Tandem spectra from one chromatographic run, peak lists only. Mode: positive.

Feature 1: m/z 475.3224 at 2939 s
135.0095:6 473.3539:6 475.3234:100

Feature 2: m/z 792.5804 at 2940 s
146.9800:22 184.0725:100 487.2296:10 597.4957:18 603.5436:10 605.5474:16 651.5428:13 725.5383:10 757.5719:11 780.5479:18 789.6102:12 789.6375:23 790.6177:12 792.5806:30

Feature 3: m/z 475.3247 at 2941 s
436.2662:5 473.3318:9 475.3242:100

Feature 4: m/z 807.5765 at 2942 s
146.9809:18 150.1292:6 184.0742:100 185.0818:13 606.5552:6 621.4540:7 621.4891:8 625.5170:10 627.5278:6 628.5198:7 749.5023:6 750.5403:7 752.5104:6 804.5356:6

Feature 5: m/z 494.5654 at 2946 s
226.9474:7 242.2910:6 270.3096:12 323.1831:7 400.8390:9 491.3036:6 492.3243:7 494.5616:100

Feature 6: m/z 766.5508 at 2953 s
125.0025:16 146.9819:58 164.0109:10 184.0746:100 551.5022:11 552.4932:11 575.5046:9 597.4819:11 625.5177:13 627.5430:10 697.4721:13 756.5645:25 757.5478:11 766.5499:20

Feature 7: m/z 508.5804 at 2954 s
104.1068:18 125.0000:5 131.0935:6 184.0718:15 420.8232:5 444.7992:5 505.3202:8 508.5809:100

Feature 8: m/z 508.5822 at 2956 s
104.1065:16 124.9977:12 166.0607:7 181.0287:3 184.0721:16 270.3164:4 501.8988:4 505.3551:3 508.5843:100

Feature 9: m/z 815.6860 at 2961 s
150.1281:30 151.1337:13 184.0737:100 185.0778:20 627.5385:9 631.4948:9 780.5297:9 811.5948:19 812.5874:19 812.6099:10 812.7015:10 813.6309:11 813.6751:30 815.6755:10

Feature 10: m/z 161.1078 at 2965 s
120.0768:27 121.0859:10 134.0954:57 134.9318:16 135.1041:23 145.0762:23 146.0818:35 147.0948:31 148.1117:35 149.1233:91 161.1064:100

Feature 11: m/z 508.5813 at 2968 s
95.0861:4 166.0652:3 184.0690:6 194.8274:4 256.3049:8 270.3242:4 508.5832:100

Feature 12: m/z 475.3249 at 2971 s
473.3519:16 475.3274:100

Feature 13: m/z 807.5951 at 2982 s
146.9823:28 150.1279:16 184.0743:100 185.0772:7 265.2558:7 599.4957:6 603.5349:13 604.5121:7 625.5147:25 626.5287:6 749.5212:13 751.5253:10 780.5628:11 804.5602:12

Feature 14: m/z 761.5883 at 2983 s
124.9991:3 146.9813:4 184.0741:100 185.0778:8 553.5167:2 698.4919:2 757.5499:9 758.5707:26 759.4760:3 759.5754:14

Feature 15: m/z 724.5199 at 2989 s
146.9814:20 373.2117:15 374.2136:12 521.4536:9 523.4646:9 524.4621:8 543.4462:6 545.4584:27 685.4369:100 686.4461:35 693.4502:6 721.1577:6 721.4862:8 722.4999:9

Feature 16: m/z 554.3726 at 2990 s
221.0977:7 270.2770:15 283.2639:9 311.2929:23 312.2976:13 313.1813:11 313.3246:7 550.6329:8 551.3557:15 551.6312:21 551.7224:10 552.5986:10 552.6381:12 554.3744:100

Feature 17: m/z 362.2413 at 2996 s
158.9609:12 300.8800:11 342.2469:6 362.2412:100

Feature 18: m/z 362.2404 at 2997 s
158.9606:4 226.9518:5 230.0648:4 300.8790:6 344.2454:5 360.2642:9 360.3170:7 362.2418:100

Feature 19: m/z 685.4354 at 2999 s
216.1115:5 245.1781:4 356.8190:5 567.0588:5 638.7192:5 682.7476:4 683.4713:4 685.4321:100

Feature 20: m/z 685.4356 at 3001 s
144.9561:5 150.1292:3 186.1277:5 233.1795:5 317.2001:4 652.3813:4 682.7795:5 683.2368:7 683.4447:6 685.4328:100

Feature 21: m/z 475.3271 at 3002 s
121.0174:5 122.0958:5 135.0046:5 397.0454:5 457.3110:6 473.3419:5 475.3277:100

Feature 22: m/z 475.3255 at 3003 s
135.0034:5 150.1236:4 458.2986:3 473.1102:6 473.2950:3 473.3936:3 475.3273:100

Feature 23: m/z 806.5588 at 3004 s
146.9799:35 150.1292:24 164.0096:8 184.0726:100 604.5526:11 623.5087:14 625.5168:24 626.5072:11 627.5384:16 747.6268:10 749.5026:36 751.5062:11 782.5532:16 804.5486:25

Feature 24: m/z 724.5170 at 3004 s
146.9827:14 450.2929:11 523.4703:21 524.4797:10 543.4443:9 545.4570:9 669.4353:11 669.4792:10 685.4373:100 685.5359:14 686.4382:47 686.5677:9 721.4983:10 721.9981:10

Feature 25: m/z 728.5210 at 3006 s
95.0882:11 146.9808:49 184.0740:29 185.0764:8 413.2133:11 523.4686:15 524.4485:9 524.4840:9 545.4591:29 546.4621:9 685.4322:95 686.4421:49 687.4433:19 728.5211:100

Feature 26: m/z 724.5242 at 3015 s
114.1041:5 146.9833:19 523.4683:7 524.4812:5 545.4420:16 546.4437:8 583.5031:6 685.4345:100 686.4341:24 687.4327:15 720.5876:7 721.5069:9 722.1265:6 724.5152:12

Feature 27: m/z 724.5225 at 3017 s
146.9791:9 184.0705:8 340.3027:9 361.2821:13 413.2127:8 523.4697:8 545.4518:10 669.4327:12 685.4296:100 686.4364:48 687.4429:20 703.8043:8 721.9684:9 724.5135:15

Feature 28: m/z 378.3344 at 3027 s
184.0801:8 240.9272:11 376.2278:6 378.3354:100

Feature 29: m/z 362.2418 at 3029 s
158.9640:13 226.9613:11 230.0591:5 362.2419:100

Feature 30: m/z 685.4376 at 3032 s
209.1133:2 349.2033:1 649.9316:2 650.4328:2 683.4146:1 683.5688:1 685.4339:100

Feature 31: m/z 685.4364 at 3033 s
273.1796:1 649.4521:1 649.9326:1 650.4415:1 653.4200:1 660.1661:1 683.4320:1 685.4373:100

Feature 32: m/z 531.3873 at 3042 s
104.1100:3 116.0563:2 207.1664:3 487.2959:3 506.4444:3 529.2257:2 529.4169:2 531.3874:100

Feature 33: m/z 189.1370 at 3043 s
106.9045:100 108.9049:96 117.0759:7 134.0963:11 135.0988:5 147.9326:39 148.1087:9 149.1189:10 149.9307:34 159.0946:6 160.1147:7 164.9890:8 167.9433:7 189.1388:10

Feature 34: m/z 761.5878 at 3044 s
97.0733:2 125.0022:4 146.9887:2 184.0735:100 185.0777:5 186.0779:4 573.4971:3 575.4995:2 627.4492:2 636.8467:3 757.5567:11 758.5649:18 759.5761:12 761.5875:6

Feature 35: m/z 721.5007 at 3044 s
135.1164:6 184.0727:13 251.1558:8 551.3332:7 664.4416:4 685.4366:100 686.4494:7 718.6156:4

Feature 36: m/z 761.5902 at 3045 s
120.9753:3 125.0037:5 148.8357:3 184.0734:100 185.0767:10 186.0818:4 427.5207:3 552.5273:4 574.4787:3 756.5337:3 757.5623:6 758.5664:17 758.6747:4 759.5760:11

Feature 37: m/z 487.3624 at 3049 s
172.1279:6 349.2173:8 485.3858:7 487.3579:100

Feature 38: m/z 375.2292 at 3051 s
373.2986:9 375.2314:100

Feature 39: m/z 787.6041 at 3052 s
121.0954:4 122.0954:8 130.1582:4 146.9814:10 184.0737:100 185.0798:18 279.2610:6 699.4941:5 730.4857:4 783.5677:8 784.5686:8 785.1793:5 785.5929:4 785.6685:4

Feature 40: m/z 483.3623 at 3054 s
324.2861:68 380.3592:38 480.5145:94 481.2811:66 481.3639:65 481.5178:48 483.3584:100

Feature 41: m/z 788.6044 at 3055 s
122.0966:5 124.9989:6 146.9808:17 184.0727:100 185.0801:12 186.0791:6 575.4680:6 603.5077:5 649.4976:5 769.4332:4 784.5862:10 785.5782:5 786.5972:24 788.6155:22

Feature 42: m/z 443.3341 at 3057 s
221.1734:6 340.3594:4 375.2281:34 376.2228:10 441.3003:4 441.3630:6 443.3352:100

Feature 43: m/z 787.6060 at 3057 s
122.0976:13 124.0850:5 125.0019:6 146.9838:10 184.0732:100 185.0746:12 780.5897:5 783.5735:10 784.5684:23 785.5024:6 785.5620:6 785.6090:6 785.6952:7 787.5989:21

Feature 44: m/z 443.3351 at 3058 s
375.2259:7 375.2325:10 441.3121:5 443.3343:100

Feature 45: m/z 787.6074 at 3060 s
122.0981:7 124.0843:8 124.9993:10 146.9818:9 184.0733:100 185.0751:19 578.5227:4 606.5488:7 729.4946:5 783.5506:7 783.6063:6 784.5870:13 785.5750:7 787.6011:16

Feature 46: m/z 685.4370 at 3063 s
150.1263:1 166.0856:1 642.4360:1 683.2502:1 683.4355:1 683.4788:1 685.4327:100

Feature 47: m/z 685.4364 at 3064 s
214.1315:1 273.1956:1 617.5081:1 667.7626:1 683.2704:1 683.4221:1 685.4344:100

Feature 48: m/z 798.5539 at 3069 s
136.1131:100 137.1130:16 146.9842:8 157.1150:7 545.4719:10 632.4446:8 756.5760:8 782.5670:8 783.5714:8 795.5256:10 795.6513:20 796.5236:19 796.5751:8 796.6366:12

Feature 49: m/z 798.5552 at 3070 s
130.1643:8 136.1117:100 137.1125:14 146.9823:21 184.0747:19 784.5479:8 794.6182:8 795.0340:13 795.5289:9 795.6527:12 796.5299:10 796.6123:15 796.6656:13 798.5441:11

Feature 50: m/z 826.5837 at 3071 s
146.9806:10 161.1071:9 162.1260:7 164.0845:6 164.1427:100 165.1491:22 166.1512:7 697.4764:7 757.5668:7 785.3316:8 823.6282:6 824.4828:7 824.5534:11 824.6445:10

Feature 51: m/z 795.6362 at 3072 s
130.1668:12 136.1105:100 149.1345:10 184.0745:23 186.0755:9 372.2448:10 728.5461:11 749.4826:10 753.3509:17 756.3198:9 782.5615:13 793.5714:20 793.6360:12 795.6375:28

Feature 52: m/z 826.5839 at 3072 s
121.9133:7 146.9785:19 161.1099:15 161.1400:7 164.1434:100 165.1490:15 446.9515:7 573.4944:15 703.4666:7 756.5311:7 823.5457:7 823.6349:10 824.5321:20 824.6441:15

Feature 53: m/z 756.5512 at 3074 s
124.9983:5 146.9816:23 184.0731:100 185.0751:5 361.2722:2 441.2578:3 551.5021:11 552.5203:3 573.4835:8 574.4869:4 685.4416:3 697.4742:5 699.4753:3 756.5505:22

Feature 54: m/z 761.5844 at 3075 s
85.0808:5 125.0017:8 146.9804:6 184.0730:100 185.0765:8 553.5179:4 725.3943:3 757.5497:10 758.0344:4 758.4772:5 758.5651:23 758.9915:5 759.5620:19 761.5809:22

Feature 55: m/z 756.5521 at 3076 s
125.0014:3 146.9821:23 184.0748:100 185.0763:3 239.2359:2 441.2400:4 442.2186:2 551.5018:6 552.4935:5 553.5049:2 573.4837:8 574.4926:4 697.4833:3 756.5499:12

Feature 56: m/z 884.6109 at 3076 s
226.2214:6 508.3060:6 797.6119:6 881.6910:5 882.5954:4 884.6094:100

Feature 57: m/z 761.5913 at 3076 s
104.1099:6 125.0072:4 146.9807:5 184.0745:100 185.0790:9 577.5217:5 736.4962:3 756.5348:4 756.5786:4 757.5432:10 758.5713:22 758.6667:5 759.5732:12 761.5872:11

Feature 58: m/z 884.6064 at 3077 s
223.1281:2 301.2139:3 349.0916:3 533.0991:2 614.4500:3 629.4894:2 797.6202:4 813.5559:2 870.5682:3 880.5667:2 881.7731:3 882.5916:4 883.0415:2 884.6109:100

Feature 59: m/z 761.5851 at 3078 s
125.9370:3 146.9823:4 184.0741:100 185.0747:7 283.2070:3 413.2610:3 572.8931:3 577.5305:4 741.1508:3 757.5491:7 758.5656:18 759.4129:4 759.5725:14 761.5941:8

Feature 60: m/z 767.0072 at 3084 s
109.0768:9 146.9822:15 164.0083:12 184.0734:100 257.1585:10 325.2018:10 437.7810:8 603.5430:8 604.5192:10 625.5072:8 627.5337:7 732.0139:8 758.9099:7 766.9966:12

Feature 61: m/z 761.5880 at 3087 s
124.9998:5 133.0997:3 146.9806:4 148.9792:4 184.0735:100 185.0750:4 325.2109:4 496.3514:3 722.4659:3 757.5513:3 758.5577:14 759.5679:8 759.6642:4 761.5852:9

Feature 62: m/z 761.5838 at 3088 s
107.0907:4 125.0007:3 146.9807:5 184.0748:100 185.0731:9 186.0756:3 316.3645:4 461.2229:5 478.3124:3 582.4784:4 757.5403:3 758.5743:11 759.5776:11 761.5877:18

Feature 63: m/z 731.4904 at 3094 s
94.9250:7 124.9967:10 184.0732:100 185.0793:14 495.2751:10 523.4809:6 663.4531:11 685.4252:8 686.4424:34 687.4435:38 688.4336:14 728.5106:12 729.5212:21 731.4996:15

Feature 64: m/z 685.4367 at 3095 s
235.2428:1 557.6242:1 625.0798:1 667.4412:1 675.1946:1 682.1105:1 683.4252:1 683.4955:1 685.4360:100

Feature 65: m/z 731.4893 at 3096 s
146.9809:10 184.0740:100 185.0756:11 244.1628:8 461.3047:8 667.5308:8 685.4229:11 686.4363:45 687.4371:37 688.4660:18 728.5167:17 729.5073:16 729.9666:16 731.4885:20

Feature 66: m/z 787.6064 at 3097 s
122.0961:17 124.0882:7 125.1121:6 130.1602:7 146.9806:15 184.0737:100 185.0729:7 186.0750:7 605.4921:7 729.5187:8 783.5665:10 784.5905:7 785.6042:11 787.6140:17

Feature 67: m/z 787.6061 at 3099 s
122.0967:14 123.1018:8 124.0875:6 130.1564:6 146.9823:8 184.0732:100 185.0763:14 605.4792:6 757.5408:5 782.5743:8 783.5703:19 784.5803:13 785.5649:9 787.6077:16

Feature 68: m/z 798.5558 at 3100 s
121.0881:10 133.0903:8 136.1118:100 137.1109:14 137.1149:13 146.9824:20 184.0710:11 595.4464:8 621.4741:8 781.5218:9 795.5359:8 795.6677:16 796.6569:11 798.5535:14

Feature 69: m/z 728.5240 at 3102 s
146.9819:6 184.0721:7 254.1580:3 323.7196:3 339.2998:5 523.4730:5 524.4745:3 685.4371:100 686.4420:70 687.4387:23 687.5580:3 688.4450:4 703.4234:2 728.5174:15

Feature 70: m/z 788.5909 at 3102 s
95.0881:5 122.0993:14 124.0940:5 124.9946:10 128.1216:5 146.9817:8 184.0732:100 185.0758:14 742.4712:6 784.5721:9 785.5882:9 786.6018:26 786.6835:9 788.5948:16

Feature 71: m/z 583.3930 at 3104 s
66.0897:7 150.1300:17 151.1278:5 511.3976:7 565.3699:6 580.3833:7 581.3878:11 583.3966:100

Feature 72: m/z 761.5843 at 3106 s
102.1296:6 125.0034:9 183.1210:5 184.0740:100 185.0771:6 226.9718:4 574.4915:4 757.4960:5 757.5508:6 758.5656:14 758.6867:5 759.0049:5 759.5751:6 761.5933:11

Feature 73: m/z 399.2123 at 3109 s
137.0735:8 179.1232:8 243.0772:6 340.3617:7 397.2703:4 399.2129:100

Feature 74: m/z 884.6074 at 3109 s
881.6914:5 884.6188:100

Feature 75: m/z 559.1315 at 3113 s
209.1337:8 330.9009:6 445.8843:8 559.1325:100

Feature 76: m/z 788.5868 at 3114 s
122.0927:21 123.0941:17 124.0851:7 141.9419:7 146.9831:8 164.0053:6 183.8286:7 184.0748:100 185.0755:14 457.3428:7 730.4835:10 782.5582:8 784.6061:9 786.5959:39

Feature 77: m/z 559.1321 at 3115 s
150.1292:6 150.1559:8 240.9163:9 299.3289:8 376.8989:10 444.8815:10 557.4346:7 559.1299:100

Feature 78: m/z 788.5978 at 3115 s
122.0949:12 124.0817:7 124.9999:5 125.1086:8 130.1576:9 146.9853:7 184.0732:100 185.0764:5 451.2826:6 605.5334:6 729.4988:7 785.5832:16 786.6017:29 788.5885:25

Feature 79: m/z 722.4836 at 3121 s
130.0914:3 184.0746:3 461.2608:2 513.8839:3 663.4370:2 685.4396:100 685.5297:8 686.4420:28 686.5552:3 686.7996:2 719.5641:4 720.5734:3 722.4848:12

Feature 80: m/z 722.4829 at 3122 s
145.9911:3 164.0062:3 184.0733:8 279.2702:3 547.3521:5 664.4605:3 685.4354:100 685.7227:2 686.4340:36 687.4250:3 704.4600:3 718.6142:4 720.5720:4 722.4800:15

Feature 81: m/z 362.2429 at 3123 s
116.1547:4 149.1200:4 158.9669:12 226.9543:6 300.8829:5 362.2413:100

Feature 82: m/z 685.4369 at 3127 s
302.2292:2 682.1279:1 683.2604:1 683.4337:2 683.5804:1 685.4367:100

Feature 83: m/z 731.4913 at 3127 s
125.0010:12 146.9759:11 184.0726:100 514.7508:9 523.4723:9 604.3593:8 663.4409:11 686.4443:42 687.4448:34 687.5513:10 700.9572:13 728.5210:28 729.5266:15 731.4852:17

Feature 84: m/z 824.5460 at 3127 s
146.9774:9 161.1084:25 162.1250:12 164.1430:100 165.1444:10 438.8643:8 545.4426:7 685.4284:6 757.5464:9 787.3240:8 821.0117:8 821.6687:15 822.5391:6 822.6627:18

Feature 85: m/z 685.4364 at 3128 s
351.2174:1 617.5159:1 620.0359:1 632.2042:1 682.7973:1 683.4305:1 683.7456:1 685.4368:100

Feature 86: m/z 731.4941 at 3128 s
149.1287:7 184.0743:100 195.1107:8 315.1915:9 337.2679:10 392.2886:12 495.2534:8 551.3293:8 664.4620:7 686.4366:42 687.4412:15 728.5062:15 728.5458:9 729.5485:20

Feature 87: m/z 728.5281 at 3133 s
146.9817:5 184.0753:5 339.2901:4 392.3088:4 454.3676:3 495.2681:3 523.4846:5 685.4354:100 685.5417:5 686.4394:57 687.4428:17 688.4323:4 726.5506:4 728.5186:7

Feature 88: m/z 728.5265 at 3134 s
146.9866:7 185.0707:7 337.2597:7 545.4408:6 684.9686:5 685.4353:100 686.4349:78 687.4446:39 688.4277:6 702.4702:6 724.5344:6 725.5608:8 726.5536:6 728.5181:17

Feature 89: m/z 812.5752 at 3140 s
135.1066:4 146.9810:6 150.1286:100 151.1318:11 184.0735:16 810.5991:5 812.5679:3

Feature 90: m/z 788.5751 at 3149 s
122.0997:6 124.9975:5 146.9825:10 147.0639:6 184.0733:100 185.0792:17 347.2671:5 605.5585:5 682.7837:6 729.4710:7 784.5759:10 785.6014:12 786.6095:22 788.5698:19

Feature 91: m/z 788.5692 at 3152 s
122.0968:7 146.9849:8 166.0627:5 184.0725:100 185.0748:16 186.0806:5 605.5564:6 621.4659:6 722.5435:8 729.4545:7 729.5045:6 784.5582:9 784.5983:17 786.6001:24

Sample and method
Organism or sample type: Homo sapiens
Instrument: maXis
Study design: Metabolomics of human cystic fibrosis lung tissue samples analysed by mass spectrometry.
Material: lung tissue
Method: maXis instrument
Clinical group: cystic fibrosis
Data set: CysticFibrosis LungTissue
Tags: Cysticn Fibrosis, lung
